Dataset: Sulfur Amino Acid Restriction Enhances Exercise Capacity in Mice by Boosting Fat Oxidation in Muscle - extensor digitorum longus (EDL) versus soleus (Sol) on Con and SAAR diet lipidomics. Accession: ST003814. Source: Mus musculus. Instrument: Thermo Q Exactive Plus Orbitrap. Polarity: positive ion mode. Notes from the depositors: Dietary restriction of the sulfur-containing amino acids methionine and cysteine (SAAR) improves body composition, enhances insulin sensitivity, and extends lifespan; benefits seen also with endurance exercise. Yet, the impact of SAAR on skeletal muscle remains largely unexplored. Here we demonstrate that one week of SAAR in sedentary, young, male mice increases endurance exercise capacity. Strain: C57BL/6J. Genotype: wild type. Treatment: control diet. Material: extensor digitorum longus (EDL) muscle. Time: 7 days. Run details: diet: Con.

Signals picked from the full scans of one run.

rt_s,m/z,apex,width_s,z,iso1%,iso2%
493,568.328,2.5e5,7,-,-,-
493,448.340,2.3e5,14,-,-,-
494,458.347,1.5e6,13,1,21,-
494,597.380,1.2e6,8,1,39,-
494,349.294,7.9e5,8,-,-,-
494,255.174,5.0e5,25,-,-,-
494,366.321,4.1e5,8,-,-,-
494,611.396,3.6e5,8,-,-,-
494,324.289,3.3e5,14,-,-,-
494,461.340,2.7e5,7,-,-,-
494,692.412,2.4e5,18,-,-,-
494,568.457,2.3e5,92,-,-,-
496,312.362,1.5e6,13,1,21,-
496,297.185,1.0e6,10,1,20,-
496,704.436,9.9e5,8,1,50,-
496,546.355,8.3e5,17,1,38,-
496,265.252,7.5e5,37,1,20,-
496,291.268,6.9e5,13,-,-,-
496,554.288,5.9e5,8,-,-,-
496,351.289,5.9e5,22,-,-,-
496,702.536,5.2e5,14,-,-,-
496,322.274,5.2e5,15,-,-,-
496,430.295,2.9e5,10,-,-,-
496,709.391,2.9e5,6,-,-,-
496,463.302,2.6e5,8,-,-,-
497,269.190,1.1e6,14,-,-,-
497,370.214,6.7e5,10,-,-,-
497,918.534,4.9e5,41,1,52,-
497,466.425,4.6e5,27,1,34,-
497,355.188,4.5e5,7,-,-,-
497,707.456,2.5e5,10,-,-,-
498,729.454,1.8e6,10,1,46,12
498,730.567,1.4e6,11,1,42,-
498,380.258,1.0e6,8,1,31,-
498,420.259,3.5e5,8,-,-,-
500,259.154,1.7e6,8,1,15,-
500,827.440,1.6e6,8,1,46,14
500,297.159,1.5e6,10,1,24,-
500,504.353,8.6e5,10,1,23,-
500,462.306,7.8e5,10,-,-,-
500,269.138,7.5e5,8,-,-,-
500,441.188,6.9e5,8,-,-,-
500,492.316,4.1e5,8,-,-,-
500,528.308,3.3e5,13,-,-,-
500,532.258,2.8e5,13,-,-,-
500,461.285,2.7e5,7,-,-,-
500,724.499,2.6e5,7,-,-,-
500,542.442,2.5e5,108,-,-,-
500,900.523,2.4e5,56,-,-,-
500,478.425,2.2e5,18,-,-,-
500,892.482,2.2e5,38,-,-,-
501,379.320,2.0e6,17,1,24,-
501,267.174,1.4e6,8,1,20,-
501,991.672,1.4e6,7,1,50,-
501,399.358,1.2e6,10,1,19,-
501,658.510,8.0e5,13,1,38,-
501,594.376,7.7e5,11,1,33,-
501,534.296,5.3e5,8,-,-,-
501,452.409,4.0e5,22,-,-,-
501,571.237,3.7e5,8,-,-,-
501,419.276,3.6e5,10,-,-,-
501,496.692,3.5e5,7,-,-,-
501,397.295,3.3e5,13,-,-,-
501,495.987,3.0e5,8,-,-,-
501,843.583,2.4e5,8,2,91,-
501,600.324,2.3e5,8,-,-,-
501,402.321,2.3e5,21,-,-,-
501,369.336,2.3e5,14,-,-,-
501,396.347,2.2e5,22,-,-,-
501,576.280,2.1e5,6,-,-,-
503,297.242,1.2e6,11,-,-,-
503,414.321,7.7e5,13,-,-,-
503,314.268,4.7e5,10,-,-,-
503,821.570,4.3e5,7,2,62,-
503,334.295,3.8e5,41,-,-,-
503,473.344,2.6e5,8,-,-,-
503,562.235,2.4e5,7,-,-,-
503,361.310,2.4e5,24,-,-,-
504,463.130,6.5e5,7,-,-,-
504,371.101,5.3e5,8,-,-,-
504,538.314,4.6e5,13,-,-,-
504,799.557,3.4e5,7,2,65,-
504,445.120,3.1e5,8,-,-,-
504,876.487,2.2e5,39,-,-,-
504,480.157,2.1e5,7,-,-,-
505,267.210,1.9e6,18,1,21,-
505,333.276,1.6e6,8,1,19,-
505,285.185,1.1e6,10,1,23,-
505,475.297,7.2e5,13,1,39,-
505,386.305,5.1e5,14,1,27,-
505,490.317,5.0e5,11,1,37,-
505,297.082,4.7e5,8,-,-,-
505,275.273,4.2e5,10,-,-,-
505,293.283,4.1e5,11,-,-,-
505,356.352,3.7e5,10,-,-,-
505,449.362,2.4e5,21,-,-,-
507,614.483,1.2e6,13,1,35,-
507,369.384,8.4e5,11,1,27,-
507,410.399,6.8e5,10,1,27,-
507,430.389,6.1e5,8,-,-,-
